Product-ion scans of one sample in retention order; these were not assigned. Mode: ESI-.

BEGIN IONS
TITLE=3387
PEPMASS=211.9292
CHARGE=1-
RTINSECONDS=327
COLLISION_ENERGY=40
59.014 138
63.963 30
64.970 32
108.926 65
117.844 28
152.916 108
167.930 111
169.909 59
185.940 68
196.039 28
201.072 415
202.079 999
203.052 40
203.087 999
211.929 40
END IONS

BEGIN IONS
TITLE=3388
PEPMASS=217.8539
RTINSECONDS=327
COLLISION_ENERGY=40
59.014 143
97.015 33
114.957 75
116.929 174
117.928 199
158.948 44
175.997 30
200.851 412
201.071 435
202.079 972
203.087 999
217.854 328
END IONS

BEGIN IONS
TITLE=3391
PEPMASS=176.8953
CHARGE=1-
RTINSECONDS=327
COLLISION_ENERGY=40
59.014 151
76.970 252
94.981 202
160.974 95
176.895 999
END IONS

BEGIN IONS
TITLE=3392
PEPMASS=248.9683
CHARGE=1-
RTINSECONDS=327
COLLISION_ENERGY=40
71.014 248
80.987 30
144.958 98
188.947 38
201.071 453
202.079 983
203.087 999
205.964 69
248.972 116
END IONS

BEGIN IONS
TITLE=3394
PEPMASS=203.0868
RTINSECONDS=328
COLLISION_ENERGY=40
59.014 876
67.885 30
143.005 29
201.072 519
203.087 999
END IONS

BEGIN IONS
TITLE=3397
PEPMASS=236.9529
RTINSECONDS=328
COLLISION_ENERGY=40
59.014 823
60.017 66
89.978 23
99.926 27
100.934 27
116.929 999
133.968 47
162.917 34
177.904 28
177.958 36
201.072 67
202.079 128
203.087 142
END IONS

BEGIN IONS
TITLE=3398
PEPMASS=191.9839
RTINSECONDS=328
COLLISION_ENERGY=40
59.014 999
60.949 34
120.162 36
132.971 189
152.193 37
174.902 60
176.960 101
188.991 39
END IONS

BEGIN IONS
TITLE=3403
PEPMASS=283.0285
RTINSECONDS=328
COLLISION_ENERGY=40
59.014 274
64.885 35
78.959 173
200.955 154
201.027 228
201.071 458
202.079 978
203.087 999
246.026 31
END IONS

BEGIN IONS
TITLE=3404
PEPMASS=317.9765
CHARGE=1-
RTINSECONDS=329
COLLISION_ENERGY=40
59.014 398
103.862 36
116.929 69
117.929 43
121.095 35
154.012 104
191.983 46
201.071 418
202.056 75
202.079 999
202.977 54
203.087 965
235.976 176
293.359 43
END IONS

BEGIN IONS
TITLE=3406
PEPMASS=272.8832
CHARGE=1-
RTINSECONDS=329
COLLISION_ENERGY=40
116.929 999
201.071 113
202.079 216
203.087 210
236.863 35
254.874 27
272.883 237
END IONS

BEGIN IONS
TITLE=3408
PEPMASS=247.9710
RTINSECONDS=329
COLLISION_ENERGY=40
116.949 66
144.955 66
160.940 36
167.845 33
201.072 482
202.055 31
202.079 980
203.087 999
END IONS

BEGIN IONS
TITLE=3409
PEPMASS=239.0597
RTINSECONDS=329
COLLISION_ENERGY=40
59.014 684
82.943 40
91.022 81
115.921 92
116.929 513
117.929 75
118.928 131
135.966 57
142.926 46
149.011 42
160.893 41
179.955 40
184.222 38
194.906 93
201.071 488
202.079 889
203.087 999
223.029 635
END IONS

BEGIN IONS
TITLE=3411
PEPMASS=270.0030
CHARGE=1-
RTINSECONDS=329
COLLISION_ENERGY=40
77.914 34
93.046 33
109.942 38
110.951 45
163.977 125
165.993 134
180.008 56
181.989 55
191.984 38
201.028 42
201.071 463
202.079 999
203.032 33
203.087 874
221.984 69
223.997 159
226.013 69
270.004 108
END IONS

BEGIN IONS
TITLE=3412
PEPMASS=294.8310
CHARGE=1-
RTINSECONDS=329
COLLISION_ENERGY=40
52.012 31
116.929 146
176.895 53
194.906 58
201.071 541
202.079 999
203.087 973
259.819 51
276.821 341
294.832 71
END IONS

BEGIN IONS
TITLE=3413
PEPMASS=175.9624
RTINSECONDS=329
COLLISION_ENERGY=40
59.014 999
87.983 658
88.040 634
131.973 667
160.805 305
END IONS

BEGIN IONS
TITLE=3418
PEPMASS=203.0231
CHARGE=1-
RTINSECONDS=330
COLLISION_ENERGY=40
59.014 999
103.033 50
201.072 638
203.025 135
END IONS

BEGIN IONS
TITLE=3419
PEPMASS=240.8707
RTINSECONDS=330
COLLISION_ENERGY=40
59.014 182
91.858 36
151.856 37
162.894 68
201.071 502
202.079 999
203.087 846
215.961 31
225.027 81
240.871 415
END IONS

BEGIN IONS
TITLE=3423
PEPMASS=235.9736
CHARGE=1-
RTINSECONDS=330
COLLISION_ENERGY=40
59.014 892
60.017 65
89.978 25
99.926 32
100.934 33
116.929 999
133.968 42
162.916 42
177.903 28
177.957 44
192.984 20
201.072 69
202.079 163
203.087 166
END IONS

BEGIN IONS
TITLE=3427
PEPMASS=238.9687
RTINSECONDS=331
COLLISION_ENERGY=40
59.014 772
67.100 31
74.991 66
91.022 50
115.921 82
116.929 388
117.929 50
118.926 169
135.966 41
149.010 38
194.906 118
201.071 521
202.079 999
202.974 39
203.087 939
219.082 35
223.029 611
225.994 35
END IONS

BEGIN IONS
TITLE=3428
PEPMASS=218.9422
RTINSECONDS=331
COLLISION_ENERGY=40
59.014 95
100.934 90
102.920 33
115.955 145
116.929 99
117.928 51
118.927 79
159.945 165
162.916 324
174.969 69
177.904 87
178.911 159
200.932 61
201.072 537
201.850 181
202.079 999
203.087 953
218.941 187
END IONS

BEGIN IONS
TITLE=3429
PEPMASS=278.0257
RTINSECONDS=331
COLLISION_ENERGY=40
196.022 156
201.072 527
202.079 999
203.087 963
END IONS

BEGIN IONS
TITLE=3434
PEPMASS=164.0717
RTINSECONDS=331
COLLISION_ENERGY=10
147.046 216
164.072 999
END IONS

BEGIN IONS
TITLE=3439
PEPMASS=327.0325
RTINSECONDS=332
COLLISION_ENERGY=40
74.007 102
83.020 29
130.051 46
171.918 35
174.043 36
201.072 599
201.093 57
202.079 985
203.087 999
208.030 63
223.253 32
END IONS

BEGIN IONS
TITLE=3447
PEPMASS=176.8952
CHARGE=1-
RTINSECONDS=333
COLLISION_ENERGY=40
59.014 81
61.005 64
76.970 312
94.981 67
159.893 134
176.896 999
END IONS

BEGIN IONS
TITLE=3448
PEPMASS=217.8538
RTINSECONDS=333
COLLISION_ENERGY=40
59.014 57
100.926 34
101.934 58
114.958 34
116.929 426
117.929 564
155.946 29
200.827 37
200.852 999
201.072 281
202.079 586
203.087 618
217.854 667
END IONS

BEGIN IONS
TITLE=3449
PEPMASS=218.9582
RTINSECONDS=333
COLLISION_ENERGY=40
59.014 115
100.934 52
115.956 101
116.929 241
117.839 27
117.929 100
118.926 186
159.946 110
162.915 169
167.957 29
174.969 74
178.912 58
199.852 31
201.072 417
201.850 538
202.079 914
202.979 33
203.087 999
END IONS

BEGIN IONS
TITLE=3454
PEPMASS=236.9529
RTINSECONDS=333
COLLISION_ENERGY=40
59.014 999
60.017 73
89.978 24
99.926 24
116.929 568
133.968 51
162.916 22
177.959 44
192.985 23
201.072 108
202.079 235
203.087 224
END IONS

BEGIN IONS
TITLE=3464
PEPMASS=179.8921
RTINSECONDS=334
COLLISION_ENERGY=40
78.959 999
179.892 967
END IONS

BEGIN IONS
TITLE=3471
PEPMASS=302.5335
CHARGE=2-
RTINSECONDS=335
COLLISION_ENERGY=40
57.086 31
76.346 27
78.959 211
96.970 75
110.025 51
111.020 210
158.926 98
176.937 30
201.028 28
201.071 488
202.079 999
202.103 44
203.087 930
275.246 32
282.040 45
320.359 32
494.045 37
563.067 52
END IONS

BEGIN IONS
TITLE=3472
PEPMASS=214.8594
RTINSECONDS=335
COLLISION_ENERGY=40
78.959 93
113.039 30
114.934 318
116.929 301
130.134 27
197.857 844
201.072 503
202.079 999
203.087 895
214.860 511
END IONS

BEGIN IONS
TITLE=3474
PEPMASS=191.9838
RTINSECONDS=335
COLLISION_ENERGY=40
59.014 999
64.087 42
132.971 182
174.901 92
176.961 87
END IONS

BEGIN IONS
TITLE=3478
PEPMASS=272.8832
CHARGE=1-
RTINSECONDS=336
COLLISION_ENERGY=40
116.929 999
201.072 76
202.079 136
203.087 139
236.863 32
254.873 43
272.884 267
END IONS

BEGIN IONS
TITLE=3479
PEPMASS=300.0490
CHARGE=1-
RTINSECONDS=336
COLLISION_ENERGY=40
55.908 22
78.959 999
80.081 21
96.970 306
199.002 45
201.072 371
202.079 706
203.087 733
300.050 259
END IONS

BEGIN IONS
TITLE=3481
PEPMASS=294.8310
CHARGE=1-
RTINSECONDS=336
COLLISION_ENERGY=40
78.959 43
99.923 27
116.929 152
176.896 65
194.906 99
201.072 471
202.079 999
203.087 952
214.093 39
259.818 123
276.821 433
294.832 173
END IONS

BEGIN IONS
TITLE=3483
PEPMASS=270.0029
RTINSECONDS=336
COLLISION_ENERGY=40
93.046 45
102.897 31
110.950 38
163.976 186
165.992 164
180.008 71
181.988 59
191.984 74
201.071 475
202.079 999
203.087 923
221.984 60
223.998 105
226.014 69
254.060 29
270.004 67
END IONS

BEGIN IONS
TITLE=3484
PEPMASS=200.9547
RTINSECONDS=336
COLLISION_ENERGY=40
59.014 999
78.959 140
157.036 46
159.015 32
END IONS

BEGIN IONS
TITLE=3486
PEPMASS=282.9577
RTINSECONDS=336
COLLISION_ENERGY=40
59.014 262
78.959 368
148.890 34
200.955 322
201.026 56
201.071 518
202.079 999
202.103 60
203.087 936
END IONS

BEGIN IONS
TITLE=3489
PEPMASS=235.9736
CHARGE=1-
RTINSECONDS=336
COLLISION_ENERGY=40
59.014 833
60.017 62
89.978 21
99.926 25
116.929 999
133.968 44
162.916 48
177.903 22
177.958 35
201.071 75
202.079 160
203.087 156
END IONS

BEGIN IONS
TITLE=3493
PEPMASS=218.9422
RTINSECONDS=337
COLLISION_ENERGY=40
59.014 96
100.934 105
115.955 148
116.929 115
118.927 32
159.946 120
162.916 345
174.969 53
177.904 73
178.912 185
199.799 30
200.932 81
201.072 467
201.850 155
202.079 999
203.052 37
203.087 949
218.941 223
END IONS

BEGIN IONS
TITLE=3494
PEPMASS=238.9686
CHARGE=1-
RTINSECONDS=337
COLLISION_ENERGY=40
59.014 762
90.986 33
91.023 37
115.921 71
116.929 381
117.929 58
118.926 154
135.966 43
149.008 37
179.954 35
194.906 88
201.071 570
202.079 999
202.979 46
203.087 974
223.029 536
223.054 50
238.971 39
END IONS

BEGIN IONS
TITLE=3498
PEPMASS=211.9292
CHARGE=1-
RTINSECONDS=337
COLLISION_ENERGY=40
59.014 183
59.051 26
63.963 39
64.970 33
108.927 65
152.916 137
167.930 149
169.909 67
185.940 86
187.919 35
201.071 453
202.079 992
203.087 999
END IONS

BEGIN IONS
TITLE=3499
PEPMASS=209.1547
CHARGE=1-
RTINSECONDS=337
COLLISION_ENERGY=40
201.071 578
201.093 55
202.079 999
203.087 937
209.154 178
END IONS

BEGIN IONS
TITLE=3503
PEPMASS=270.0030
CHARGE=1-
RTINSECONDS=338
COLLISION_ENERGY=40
70.056 30
114.934 194
164.975 34
166.991 72
181.006 41
201.072 538
202.079 992
203.087 999
224.996 51
END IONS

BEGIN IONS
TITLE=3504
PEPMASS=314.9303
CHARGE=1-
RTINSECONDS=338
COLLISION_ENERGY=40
112.935 25
116.929 400
179.949 32
194.906 43
201.071 504
202.079 970
203.087 999
END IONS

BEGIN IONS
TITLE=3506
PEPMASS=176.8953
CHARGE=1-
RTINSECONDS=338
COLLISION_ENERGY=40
59.014 114
76.970 310
94.981 212
176.896 999
END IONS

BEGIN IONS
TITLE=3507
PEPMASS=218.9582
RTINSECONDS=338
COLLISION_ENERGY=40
58.944 35
59.014 119
100.934 105
115.956 118
116.929 97
118.927 47
144.906 95
159.945 143
162.916 376
174.969 86
177.903 94
178.912 129
179.920 38
200.933 67
201.071 589
201.850 205
202.079 999
203.087 889
END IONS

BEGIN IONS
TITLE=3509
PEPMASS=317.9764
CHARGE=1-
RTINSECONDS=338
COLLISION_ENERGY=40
59.014 313
117.929 57
191.985 55
201.072 431
202.079 999
202.978 42
203.087 966
211.036 30
235.974 118
END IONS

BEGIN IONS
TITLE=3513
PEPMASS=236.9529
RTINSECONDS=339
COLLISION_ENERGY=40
59.014 796
60.017 67
99.926 36
116.929 999
133.968 44
162.916 38
177.903 23
177.958 40
201.072 69
202.079 162
203.087 167
END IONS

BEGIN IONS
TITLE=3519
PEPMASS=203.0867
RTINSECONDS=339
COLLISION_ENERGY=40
59.014 155
78.959 220
80.965 999
96.960 92
100.999 22
120.996 205
139.007 71
158.926 218
201.072 380
203.087 709
END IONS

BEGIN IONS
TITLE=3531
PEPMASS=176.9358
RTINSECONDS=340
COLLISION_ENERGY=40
78.959 999
158.926 226
176.936 233
END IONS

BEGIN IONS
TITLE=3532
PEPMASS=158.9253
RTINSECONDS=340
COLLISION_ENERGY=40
78.959 897
158.925 999
END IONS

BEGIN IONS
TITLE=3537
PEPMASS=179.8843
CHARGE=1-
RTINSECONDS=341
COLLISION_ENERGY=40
78.959 999
179.885 48
END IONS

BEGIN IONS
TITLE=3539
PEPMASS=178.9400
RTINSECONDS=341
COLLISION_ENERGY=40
78.959 999
80.963 35
END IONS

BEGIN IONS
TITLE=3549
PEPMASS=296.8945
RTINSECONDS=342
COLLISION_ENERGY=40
76.957 27
78.959 999
116.929 39
158.926 157
176.936 471
178.885 115
196.895 352
199.851 66
201.072 430
202.079 818
203.087 739
216.855 154
278.810 809
278.868 92
END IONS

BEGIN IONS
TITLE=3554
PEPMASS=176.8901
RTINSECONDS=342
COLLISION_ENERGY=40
78.959 999
158.926 225
END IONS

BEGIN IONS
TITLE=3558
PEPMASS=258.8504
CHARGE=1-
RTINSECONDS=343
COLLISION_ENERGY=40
69.947 34
78.959 217
140.836 30
178.885 132
196.895 447
200.016 30
201.071 523
202.079 999
202.977 34
203.031 37
203.087 911
258.851 323
END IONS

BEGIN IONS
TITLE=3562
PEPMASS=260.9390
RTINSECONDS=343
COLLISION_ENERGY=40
78.959 987
83.023 33
84.911 32
201.071 494
202.079 872
203.087 999
260.939 844
END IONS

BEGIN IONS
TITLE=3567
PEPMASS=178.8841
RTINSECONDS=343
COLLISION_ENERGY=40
78.959 999
178.884 133
END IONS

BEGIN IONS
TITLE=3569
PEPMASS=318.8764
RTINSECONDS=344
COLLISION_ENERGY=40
78.959 500
96.970 190
180.908 43
198.917 37
201.071 499
202.079 999
203.087 971
282.852 74
300.865 205
END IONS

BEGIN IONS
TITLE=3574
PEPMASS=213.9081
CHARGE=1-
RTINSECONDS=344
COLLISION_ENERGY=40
78.959 999
134.007 26
169.919 231
201.072 389
202.079 717
203.087 739
213.909 172
END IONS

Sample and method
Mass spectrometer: Thermo Orbitrap Exploris 120
Run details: run type: pooled QC; material: Colon; chromatography: HILIC; Atlantis Premier BEH Z-HILIC Column (2.1 × 100 mm, 1.7 μm)
Study: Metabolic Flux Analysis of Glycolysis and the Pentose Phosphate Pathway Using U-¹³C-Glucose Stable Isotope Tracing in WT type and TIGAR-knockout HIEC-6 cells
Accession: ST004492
